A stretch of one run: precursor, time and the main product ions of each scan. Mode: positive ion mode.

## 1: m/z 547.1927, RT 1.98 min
m/z 147.0470/3; 180.0792/3; 183.1438/2; 185.8492/2; 233.0795/16; 234.0799/4; 235.0876/3; 237.0866/3; 238.9972/3; 240.0648/2; 261.1435/3; 272.0712/2; 290.2814/2; 337.1037/100; 338.1085/30; 339.1117/4; 340.1171/2; 340.3135/3; 405.0190/3; 421.1422/3; 440.2119/3; 495.1569/2

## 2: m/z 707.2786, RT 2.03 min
m/z 243.0958/17; 335.2138/9; 337.0775/11; 337.1008/16; 338.1171/10; 350.9492/12; 365.1384/100; 366.1324/18; 366.1852/10; 367.1596/10; 384.9792/13; 395.0957/13; 407.0501/20; 422.9066/9; 453.1472/8; 461.1216/14; 470.0630/8; 486.9993/13; 502.1974/14; 537.2079/14; 552.1644/9; 568.9466/14; 598.9760/15; 609.2653/11; 634.0900/11; 654.0819/9; 655.2568/12; 705.3162/15

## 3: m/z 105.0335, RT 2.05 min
m/z 104.1050/47; 105.0342/100; 105.0707/10

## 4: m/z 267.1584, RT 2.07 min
m/z 86.0952/12; 98.0896/14; 113.0977/16; 115.0808/18; 123.0841/20; 132.1343/9; 141.0944/14; 143.0848/14; 147.1073/17; 153.0833/19; 155.0424/19; 206.1208/13; 208.1061/19; 208.9127/17; 209.1154/12; 231.1346/11; 233.2246/18; 245.9056/16; 249.1173/17; 250.1946/21; 267.1555/100

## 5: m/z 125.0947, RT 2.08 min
m/z 106.9413/90; 120.9782/100

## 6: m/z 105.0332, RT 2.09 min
m/z 90.0159/33; 105.0321/100

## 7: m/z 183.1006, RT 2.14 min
m/z 82.0726/10; 95.0502/8; 96.0879/25; 97.9677/17; 99.0409/30; 108.0419/30; 121.0833/32; 123.0435/17; 124.0830/33; 125.0614/23; 128.1434/35; 137.0904/21; 137.1186/32; 141.9589/23; 143.0516/40; 148.9818/35; 155.0647/9; 159.9688/100; 160.9716/18; 164.1166/24; 164.9478/25; 164.9861/14; 165.1036/33; 167.1003/27; 176.8477/37; 183.0971/60

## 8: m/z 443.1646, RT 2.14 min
m/z 128.0692/9; 132.1004/20; 148.1097/19; 157.0986/16; 190.8251/19; 213.0851/15; 233.0802/100; 234.0835/34; 235.0790/33; 248.1082/15; 287.0496/12; 287.2416/17; 289.2699/6; 290.0616/22; 290.1022/20; 305.1592/13; 312.9448/14; 326.1340/13; 338.0258/9; 344.2083/15; 361.9488/15; 377.1451/14; 407.0582/14; 417.2965/4; 424.3755/14; 441.1971/14; 441.3307/10; 441.3850/12

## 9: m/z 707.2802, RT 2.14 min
m/z 160.9867/22; 204.0911/15; 223.0977/20; 263.1456/16; 265.1324/18; 314.7761/16; 319.9639/17; 344.9979/31; 357.0792/16; 363.1789/16; 365.1338/100; 366.1371/62; 367.1392/20; 368.1889/16; 370.9632/17; 405.0154/26; 407.0783/15; 407.9049/18; 409.0539/21; 418.9833/16; 433.1756/17; 444.9987/17; 469.2016/15; 517.9685/18; 549.1791/16; 565.0654/17; 636.8863/22; 653.0150/17

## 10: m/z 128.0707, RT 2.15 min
m/z 84.0783/48; 101.0650/51; 111.9003/21; 128.0732/100

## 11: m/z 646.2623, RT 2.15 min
m/z 149.0601/94; 149.0862/20; 150.0611/16; 201.1174/17; 267.1593/24; 268.0340/23; 270.1176/18; 280.9162/27; 301.1721/14; 315.1216/52; 316.8214/18; 324.9326/14; 336.6895/18; 337.1048/100; 338.1135/16; 347.1834/23; 365.0223/20; 365.1302/22; 405.0034/14; 406.1243/16; 416.1076/16; 437.1148/24; 490.9863/16; 539.2925/16; 579.2343/14; 598.2807/14; 643.1774/16; 643.2178/14

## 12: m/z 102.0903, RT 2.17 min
m/z 79.0168/58; 88.0226/100; 91.0600/24; 94.9940/36; 97.0266/52; 102.0927/71

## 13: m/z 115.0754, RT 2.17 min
m/z 88.0801/100

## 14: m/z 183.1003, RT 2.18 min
m/z 93.0685/17; 96.0919/27; 97.9688/27; 98.9618/11; 105.0361/22; 113.9659/54; 119.0338/29; 119.0641/19; 131.9745/27; 139.1064/35; 141.9610/45; 141.9819/27; 144.9743/21; 148.0831/26; 155.0640/30; 159.9707/100; 160.9712/21; 165.0526/27; 165.0934/25; 166.0912/20; 177.9838/62; 179.9915/35; 183.0988/83

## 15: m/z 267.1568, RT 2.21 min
m/z 84.0419/45; 85.0252/41; 107.0853/37; 121.0658/42; 135.9432/21; 136.1217/25; 179.1072/29; 183.0983/44; 194.0930/44; 205.0181/33; 207.2012/38; 209.0768/26; 209.1192/33; 231.1379/41; 239.8712/15; 249.1552/36; 267.1541/100

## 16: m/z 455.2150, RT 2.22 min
m/z 163.0768/21; 163.1174/16; 169.1329/18; 170.1427/16; 194.9857/16; 195.0760/20; 215.1380/100; 215.1621/18; 216.1429/28; 217.1494/21; 220.9859/21; 225.0080/18; 233.0692/13; 266.1240/21; 303.2144/24; 313.1772/14; 324.1521/15; 327.9784/13; 328.1476/25; 337.1078/19; 338.1649/13; 348.1028/14; 406.0284/16; 418.1702/20; 436.2262/12; 437.2024/19; 447.1505/18; 453.2661/20

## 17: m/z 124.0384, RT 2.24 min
m/z 79.0539/60; 91.0297/69; 107.0319/100; 107.0833/73; 108.0419/64; 124.0387/65

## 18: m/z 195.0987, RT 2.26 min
m/z 135.0592/57; 137.0532/34; 166.1192/70; 169.1562/42; 177.0884/58; 195.0967/100

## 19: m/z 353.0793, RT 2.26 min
m/z 101.0571/100; 105.0320/72; 141.9364/9; 153.0908/53; 155.1143/63; 169.0812/94; 186.1259/56; 203.1523/85; 207.0524/63; 212.1056/65; 221.0804/38; 239.0928/59; 241.8300/81; 248.8227/16; 255.0381/91; 274.1115/50; 295.0493/59; 307.2533/54; 311.2067/69; 317.1293/32; 336.2520/91; 351.1244/51; 351.2136/84

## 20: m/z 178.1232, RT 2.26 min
m/z 131.9768/19; 143.0445/24; 143.1031/34; 144.1116/16; 149.0207/24; 158.8325/25; 161.0776/13; 161.1179/22; 178.1234/100

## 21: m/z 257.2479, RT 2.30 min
m/z 81.0690/40; 89.0603/31; 97.1038/39; 98.0699/33; 99.0804/44; 103.0752/34; 113.0406/24; 117.0876/22; 120.0791/32; 125.0924/30; 129.1263/25; 131.1149/29; 133.0891/40; 149.9830/26; 163.0747/74; 163.1502/25; 164.0781/31; 171.0927/33; 179.0032/24; 194.1897/44; 199.0927/23; 201.0468/37; 219.2073/24; 223.1658/24; 239.1367/34; 240.1233/18; 244.1444/33; 257.2459/100

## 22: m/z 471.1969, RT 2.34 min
m/z 115.1128/20; 132.1091/19; 158.0217/22; 160.9916/15; 163.0715/15; 181.9352/22; 183.1491/14; 203.0699/15; 230.9834/17; 233.0853/36; 234.0906/18; 235.0708/16; 241.0112/21; 244.1651/15; 260.1582/24; 261.1106/100; 262.1145/20; 274.9312/19; 302.1557/14; 337.1014/25; 338.1862/25; 345.0455/23; 351.1462/16; 353.2017/16; 375.1630/16; 393.9346/15; 434.0858/21; 435.1135/17

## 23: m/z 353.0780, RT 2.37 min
m/z 115.0767/17; 128.0624/45; 142.9423/52; 175.0889/83; 183.1090/62; 187.0980/55; 197.0116/53; 201.0216/64; 207.0095/7; 209.0882/56; 223.1126/59; 241.0763/57; 253.0357/40; 253.0642/52; 267.0488/51; 269.1677/35; 272.8360/21; 277.1112/66; 293.9305/55; 294.1520/53; 295.0527/71; 307.1034/43; 313.0539/40; 314.1275/21; 345.2121/15; 347.1946/43; 351.2180/100; 351.2994/30

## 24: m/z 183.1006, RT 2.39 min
m/z 88.9310/23; 97.0725/45; 97.9677/11; 99.0409/16; 100.0464/46; 100.9312/35; 113.9705/34; 123.0451/39; 123.0797/32; 125.0547/38; 141.9612/83; 142.0453/15; 157.0936/15; 157.1310/35; 159.9708/100; 161.0649/43; 165.1087/34; 166.1012/36; 166.1397/26; 167.0736/42; 183.0976/62

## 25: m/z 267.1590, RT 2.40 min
m/z 90.9955/75; 115.0745/54; 116.1089/41; 127.0768/57; 143.0825/54; 148.0516/100; 149.0619/14; 171.0773/49; 179.0033/55; 184.0247/73; 188.9979/57; 194.1289/44; 202.1138/64; 203.1381/65; 209.0766/51; 213.1199/33; 216.9648/6; 227.1449/49; 230.9656/36; 231.0955/51; 233.1792/50; 244.9621/16; 245.0461/47; 250.0533/32; 250.1098/14

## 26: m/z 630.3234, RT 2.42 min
m/z 147.0833/23; 173.0851/20; 187.1062/27; 218.1199/21; 233.0821/21; 244.1321/59; 245.1302/25; 261.1117/23; 274.1443/23; 289.1483/27; 291.1561/20; 302.9894/22; 303.0862/27; 319.1538/25; 337.2077/25; 338.0660/28; 365.1312/21; 365.1570/26; 369.1815/22; 370.2018/41; 391.1979/22; 414.2526/23; 417.2031/24; 428.1101/26; 444.8749/24; 532.2255/26; 627.3508/20; 630.3235/100

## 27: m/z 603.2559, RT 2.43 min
m/z 111.0565/26; 126.0570/35; 148.0734/34; 197.1260/29; 215.0978/23; 233.1398/25; 261.1121/30; 266.8215/30; 272.1010/34; 274.0884/23; 298.1955/26; 311.1085/24; 317.0939/27; 333.1209/24; 337.1028/30; 337.2077/23; 338.0989/27; 346.1287/25; 349.1530/30; 365.1363/100; 365.2028/24; 366.1391/35; 397.3315/30; 400.0383/37; 423.9621/30; 500.7776/29; 506.4250/28; 537.6090/34

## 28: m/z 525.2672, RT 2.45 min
m/z 115.9911/51; 162.0503/54; 186.2316/33; 207.0809/36; 226.1244/33; 244.1324/100; 245.1755/47; 267.0488/34; 285.1096/46; 286.1713/49; 288.1486/33; 289.9261/41; 298.1200/53; 317.1399/39; 319.1892/37; 336.0908/50; 337.1023/94; 351.1317/37; 365.1476/60; 369.1583/39; 379.2093/39; 405.9761/33; 409.9992/37; 427.0948/39; 483.2648/49; 485.0624/39; 487.1749/32; 501.1424/33

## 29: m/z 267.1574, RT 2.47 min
m/z 79.0627/84; 105.0320/21; 118.0835/85; 147.0761/40; 156.0937/73; 160.9943/79; 179.0007/95; 189.0717/81; 190.1337/55; 197.0144/58; 209.1255/82; 212.8299/69; 226.9472/39; 242.2846/21; 249.1433/63; 258.0308/100

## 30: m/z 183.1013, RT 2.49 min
m/z 95.0523/35; 95.0833/26; 99.0450/37; 106.0368/40; 113.9685/23; 123.0424/52; 125.0312/43; 125.0593/29; 130.9740/38; 135.0108/40; 137.0929/100; 141.9591/29; 142.0858/30; 142.9614/27; 156.1411/27; 159.9675/82; 160.0676/43; 160.8608/5; 161.9644/18; 165.0921/100; 165.1140/23; 166.0963/21; 167.1098/39; 176.0874/31; 177.9705/14

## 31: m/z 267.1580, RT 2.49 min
m/z 95.0833/29; 122.0478/38; 136.0592/15; 148.9796/34; 167.1098/32; 168.0645/55; 177.1097/55; 191.1055/34; 214.1022/28; 227.0673/4; 228.1319/26; 233.1522/35; 247.8143/15; 251.1802/14; 256.9402/36; 265.1328/47; 267.1559/100

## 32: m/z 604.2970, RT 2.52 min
m/z 116.0747/19; 147.0786/19; 197.1289/18; 209.0338/22; 227.1002/20; 227.2410/21; 228.9943/21; 229.1147/24; 229.1615/22; 233.0732/26; 233.1268/19; 250.9565/20; 261.1070/52; 326.1737/25; 337.1099/29; 360.1904/22; 364.1459/18; 365.1359/66; 366.1420/21; 366.1781/19; 395.2622/19; 456.2421/23; 461.2460/18; 463.1720/20; 489.2308/30; 525.0414/21; 602.3676/19; 604.2900/100

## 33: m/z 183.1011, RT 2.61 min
m/z 95.0463/17; 97.0685/18; 99.0448/18; 99.0784/17; 107.0502/13; 107.9447/17; 123.0817/17; 124.0785/16; 125.0576/34; 125.0934/13; 131.9904/18; 133.0269/15; 137.0973/24; 140.0527/5; 141.9556/13; 142.9659/14; 159.9696/30; 160.1579/10; 160.9084/16; 165.0942/31; 177.9781/16; 183.0991/100

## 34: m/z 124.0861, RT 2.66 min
m/z 80.0485/25; 88.0223/39; 89.0322/10; 97.0039/27; 120.9804/32; 124.0865/100

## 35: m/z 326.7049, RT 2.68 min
m/z 83.9635/27; 86.0989/34; 105.0300/22; 126.0972/27; 147.0732/24; 163.0717/24; 167.0736/27; 169.9171/22; 172.9910/25; 185.1604/46; 186.1666/23; 211.1431/27; 213.1545/28; 218.2374/27; 223.1333/63; 227.0910/30; 227.1134/32; 235.0802/24; 238.1041/28; 244.1277/100; 246.0990/25; 246.1333/40; 257.1726/28; 268.2879/33; 285.2742/25; 289.2260/24; 305.1002/29; 310.2115/56

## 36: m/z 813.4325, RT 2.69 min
m/z 140.0716/44; 159.0756/48; 217.1146/38; 230.1537/35; 239.1235/40; 244.1291/46; 312.1963/57; 337.1054/32; 373.2063/38; 383.2043/37; 437.9548/35; 439.1245/45; 445.2481/39; 477.2533/48; 496.1001/32; 498.2719/34; 501.0579/33; 506.2818/38; 528.2296/47; 528.2960/46; 586.2739/32; 657.6202/33; 680.0021/44; 703.9921/33; 739.7996/38; 793.3920/33; 797.3611/37; 813.4297/100

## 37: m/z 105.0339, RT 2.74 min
m/z 105.0339/100; 105.0707/15

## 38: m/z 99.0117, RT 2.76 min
m/z 90.5259/100

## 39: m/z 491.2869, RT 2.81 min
m/z 86.0622/18; 116.0726/16; 163.0846/19; 164.9276/15; 166.1015/14; 180.0903/15; 198.0819/16; 204.0630/16; 209.0942/16; 221.1634/14; 229.1547/100; 230.1579/21; 231.1623/20; 244.1232/17; 248.9484/17; 260.1877/19; 281.1399/18; 307.0760/22; 309.9249/14; 327.1368/18; 350.1012/14; 366.1364/15; 392.1740/14; 428.7402/15; 429.1354/15; 438.1467/20; 480.2158/16; 489.3058/18

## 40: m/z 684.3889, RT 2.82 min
m/z 142.0573/36; 185.1619/30; 195.1608/31; 209.0626/34; 213.0883/35; 230.1133/36; 231.1170/31; 242.1488/33; 243.1337/100; 244.1356/34; 261.0670/42; 267.0752/31; 312.1511/34; 325.1588/29; 338.1093/45; 341.1986/40; 365.1367/58; 367.1450/84; 391.1945/38; 394.2355/31; 410.0239/38; 456.2889/31; 469.2023/31; 470.8356/32; 526.1627/36; 578.2691/36; 639.8203/32; 684.3931/36

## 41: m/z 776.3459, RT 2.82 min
m/z 136.0731/31; 197.1270/100; 203.1050/38; 204.0999/28; 215.0719/36; 263.1331/33; 281.1432/30; 294.1422/43; 314.1808/32; 330.1530/29; 337.1049/30; 340.1547/49; 370.1984/38; 383.1929/34; 404.9040/42; 412.1896/34; 415.0383/32; 473.2065/31; 546.2554/60; 574.2480/75; 575.2750/30; 598.2669/28; 643.1380/31; 678.0139/34; 726.3350/33; 774.3929/40; 774.6474/28; 776.3436/32

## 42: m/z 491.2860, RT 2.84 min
m/z 80.9439/22; 118.0836/19; 163.0464/19; 167.0943/29; 176.1243/23; 196.1060/18; 218.0702/21; 221.0776/23; 229.1561/100; 230.1569/39; 260.1331/19; 261.1440/18; 281.1344/39; 319.0191/18; 337.1045/36; 337.2335/21; 339.1527/21; 341.1287/20; 344.1858/25; 359.1560/20; 361.2271/19; 369.1358/20; 381.1592/22; 391.7449/23; 409.8910/20; 432.1795/25; 447.2683/18; 449.2253/18

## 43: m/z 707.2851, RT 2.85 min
m/z 162.0985/13; 211.1832/14; 215.0660/10; 231.1199/11; 252.1356/10; 261.0316/17; 293.8966/17; 331.9649/12; 337.1008/22; 340.1602/10; 359.1221/17; 365.1347/100; 366.1386/39; 370.1562/14; 414.9288/14; 432.9402/13; 443.0408/12; 449.1916/10; 502.5144/11; 512.0100/10; 518.1726/10; 537.7616/15; 590.2615/11; 649.1506/13; 682.7891/13; 683.5892/10; 696.2191/12; 704.3145/10

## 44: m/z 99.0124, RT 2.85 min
m/z 82.0187/100

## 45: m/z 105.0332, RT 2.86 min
m/z 81.0368/38; 105.0334/100

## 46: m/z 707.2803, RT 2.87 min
m/z 116.0746/9; 131.0558/12; 167.0710/10; 209.8246/10; 211.1078/9; 243.1702/12; 256.0675/9; 267.1072/9; 272.1370/10; 284.1773/9; 309.0327/12; 323.0755/9; 337.1035/18; 365.1353/100; 366.1350/34; 383.1873/9; 386.1737/11; 396.1989/10; 399.1134/10; 403.2611/11; 409.0417/9; 430.1277/11; 518.1720/12; 535.2286/9; 550.7173/15; 566.7204/14; 570.3320/10; 617.3633/9

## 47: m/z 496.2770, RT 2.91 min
m/z 163.0869/28; 182.9315/26; 183.0780/27; 183.1513/35; 187.1334/27; 195.8248/29; 205.0721/30; 231.1469/28; 233.0814/26; 234.9644/28; 249.0987/31; 266.1150/35; 268.1219/27; 286.2117/27; 316.1389/32; 322.9684/40; 327.0358/31; 337.1081/26; 338.1068/45; 345.1715/27; 347.6652/32; 351.1970/40; 379.1965/46; 380.1984/38; 389.0856/33; 403.7204/28; 417.2235/30; 496.2764/100

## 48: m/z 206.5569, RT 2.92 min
m/z 93.0742/53; 105.0353/100; 111.0775/38; 114.9594/7; 153.0908/79; 161.0094/41; 162.0933/44; 188.1027/61; 189.1182/55; 195.0412/47; 196.0474/23; 202.8634/51

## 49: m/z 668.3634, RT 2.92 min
m/z 113.0577/40; 190.0954/45; 212.1009/100; 215.1387/48; 219.0575/43; 223.1126/35; 225.1213/38; 229.1587/89; 243.1355/39; 245.1240/47; 271.8126/41; 309.1517/77; 324.1448/51; 324.1877/37; 353.0739/47; 355.1624/40; 380.9727/44; 387.6636/63; 396.9116/45; 415.2161/47; 424.0726/41; 440.2512/95; 441.2526/37; 582.3146/47; 611.1217/37; 621.3558/38; 636.3247/41; 668.3543/92

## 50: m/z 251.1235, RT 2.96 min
m/z 80.9510/52; 117.0899/31; 129.0948/36; 144.8858/4; 155.1168/37; 163.0235/41; 168.9520/22; 175.1311/36; 191.0669/31; 193.0835/36; 202.1789/4; 207.1096/18; 214.9056/34; 228.9491/30; 233.1156/6; 233.1459/28; 234.8365/39; 251.1250/100

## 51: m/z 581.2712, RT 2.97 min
m/z 115.0788/30; 187.1062/32; 217.0791/30; 253.1180/32; 260.9287/37; 263.1232/30; 265.1395/68; 266.1380/42; 268.1513/30; 295.0665/32; 326.1270/28; 335.1049/30; 337.1081/100; 339.1102/39; 342.1573/33; 390.0823/29; 400.9375/34; 401.2082/32; 426.2286/40; 462.2354/41; 477.2535/33; 481.9462/32; 502.6657/33; 524.2125/34; 542.3207/30; 564.9571/34; 568.1650/34; 578.3307/34

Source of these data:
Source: Homo sapiens
Mass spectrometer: maXis
Preparation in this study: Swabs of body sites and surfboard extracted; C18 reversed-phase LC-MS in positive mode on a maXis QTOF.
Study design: Skin and surface swab metabolomics of surfers sampled, covering body sites and the surfboard. The design compares body site and surfboard across volunteers.
Run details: method: C18 reversed phase, positive mode, maXis
Project: Surferbiome Ireland
Accession: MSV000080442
